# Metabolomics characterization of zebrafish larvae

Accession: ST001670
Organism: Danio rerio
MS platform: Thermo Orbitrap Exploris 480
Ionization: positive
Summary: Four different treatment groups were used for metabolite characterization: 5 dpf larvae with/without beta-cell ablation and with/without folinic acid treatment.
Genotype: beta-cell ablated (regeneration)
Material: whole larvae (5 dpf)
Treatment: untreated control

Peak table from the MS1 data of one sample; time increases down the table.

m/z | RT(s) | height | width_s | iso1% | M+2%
376.285 | 137 | 1.1e5 | 5 | - | -
621.400 | 137 | 1.0e5 | 7 | - | -
337.200 | 137 | 9.3e4 | 12 | - | -
532.330 | 137 | 9.0e4 | 5 | - | -
283.227 | 137 | 8.6e4 | 11 | - | -
571.270 | 137 | 8.4e4 | 6 | - | -
253.195 | 137 | 8.0e4 | 5 | - | -
342.191 | 137 | 7.9e4 | 5 | - | -
473.266 | 137 | 7.9e4 | 5 | - | -
173.132 | 137 | 7.6e4 | 5 | - | -
415.212 | 138 | 5.9e5 | 6 | 28 | -
295.191 | 138 | 5.7e5 | 14 | 22 | -
294.206 | 138 | 4.3e5 | 5 | 19 | -
297.243 | 138 | 4.0e5 | 7 | 18 | -
250.180 | 138 | 4.0e5 | 5 | - | -
432.236 | 138 | 3.9e5 | 5 | 26 | -
389.112 | 138 | 3.8e5 | 6 | 38 | 22
390.195 | 138 | 3.4e5 | 7 | 27 | -
313.201 | 138 | 3.2e5 | 7 | - | -
221.117 | 138 | 2.9e5 | 7 | - | -
269.175 | 138 | 2.7e5 | 10 | - | -
283.191 | 138 | 2.6e5 | 12 | - | -
288.217 | 138 | 2.6e5 | 10 | - | -
258.170 | 138 | 2.5e5 | 11 | - | -
311.222 | 138 | 2.5e5 | 18 | - | -
222.103 | 138 | 2.5e5 | 4 | - | -
249.185 | 138 | 2.3e5 | 10 | - | -
274.084 | 138 | 2.3e5 | 5 | - | -
279.195 | 138 | 2.3e5 | 10 | - | -
251.164 | 138 | 2.3e5 | 14 | - | -
317.026 | 138 | 2.2e5 | 5 | - | -
372.128 | 138 | 2.1e5 | 8 | - | -
174.128 | 138 | 2.0e5 | 108 | - | -
299.185 | 138 | 1.9e5 | 9 | - | -
237.185 | 138 | 1.9e5 | 11 | - | -
269.086 | 138 | 1.8e5 | 6 | - | -
293.211 | 138 | 1.8e5 | 17 | - | -
294.137 | 138 | 1.8e5 | 6 | - | -
358.222 | 138 | 1.8e5 | 10 | - | -
255.196 | 138 | 1.7e5 | 10 | - | -
279.159 | 138 | 1.6e5 | 17 | - | -
307.190 | 138 | 1.6e5 | 12 | - | -
366.249 | 138 | 1.5e5 | 5 | - | -
201.033 | 138 | 1.5e5 | 5 | - | -
427.353 | 138 | 1.5e5 | 5 | - | -
232.170 | 138 | 1.5e5 | 5 | - | -
431.068 | 138 | 1.4e5 | 7 | - | -
357.049 | 138 | 1.4e5 | 7 | - | -
460.270 | 138 | 1.3e5 | 5 | - | -
323.185 | 138 | 1.3e5 | 12 | - | -
251.201 | 138 | 1.3e5 | 18 | - | -
265.180 | 138 | 1.3e5 | 15 | - | -
415.321 | 138 | 1.2e5 | 6 | - | -
345.185 | 138 | 1.2e5 | 11 | - | -
298.201 | 138 | 1.2e5 | 10 | - | -
476.189 | 138 | 1.2e5 | 5 | - | -
358.259 | 138 | 1.2e5 | 14 | - | -
223.169 | 138 | 1.2e5 | 10 | - | -
309.170 | 138 | 1.1e5 | 13 | - | -
398.221 | 138 | 1.1e5 | 5 | - | -
326.232 | 138 | 1.0e5 | 7 | - | -
223.112 | 138 | 1.0e5 | 5 | - | -
341.196 | 138 | 1.0e5 | 18 | - | -
507.196 | 138 | 1.0e5 | 7 | - | -
239.201 | 138 | 1.0e5 | 12 | - | -
284.186 | 138 | 9.8e4 | 9 | - | -
508.273 | 138 | 9.7e4 | 5 | - | -
161.096 | 138 | 9.7e4 | 8 | - | -
286.238 | 138 | 9.6e4 | 13 | - | -
344.207 | 138 | 9.5e4 | 14 | - | -
265.216 | 138 | 9.3e4 | 8 | - | -
502.338 | 138 | 9.2e4 | 5 | - | -
302.160 | 138 | 9.0e4 | 9 | - | -
388.270 | 138 | 8.6e4 | 6 | - | -
319.227 | 138 | 8.3e4 | 6 | - | -
318.228 | 138 | 7.9e4 | 9 | - | -
344.243 | 139 | 4.4e5 | 14 | 27 | -
339.253 | 139 | 3.1e5 | 10 | - | -
239.082 | 139 | 2.2e5 | 5 | - | -
253.144 | 139 | 2.1e5 | 12 | - | -
354.285 | 139 | 1.9e5 | 11 | - | -
300.180 | 139 | 1.7e5 | 12 | - | -
232.137 | 139 | 1.4e5 | 7 | - | -
270.170 | 139 | 1.3e5 | 7 | - | -
281.139 | 139 | 1.0e5 | 9 | - | -
225.185 | 139 | 9.7e4 | 7 | - | -
337.237 | 139 | 8.3e4 | 10 | - | -
370.259 | 139 | 8.1e4 | 17 | - | -
558.134 | 139 | 7.7e4 | 5 | - | -
302.150 | 139 | 2.4e5 | 5 | - | -
97.835 | 139 | 2.4e5 | 3 | - | -
165.078 | 139 | 2.2e5 | 6 | - | -
256.154 | 139 | 1.5e5 | 7 | - | -
330.181 | 139 | 1.4e5 | 5 | - | -
181.073 | 139 | 1.2e5 | 5 | - | -
308.207 | 139 | 1.1e5 | 5 | - | -
321.243 | 139 | 1.0e5 | 13 | - | -
302.233 | 140 | 7.3e5 | 7 | 19 | -
294.227 | 140 | 7.1e5 | 7 | - | -
267.159 | 140 | 3.4e5 | 13 | - | -
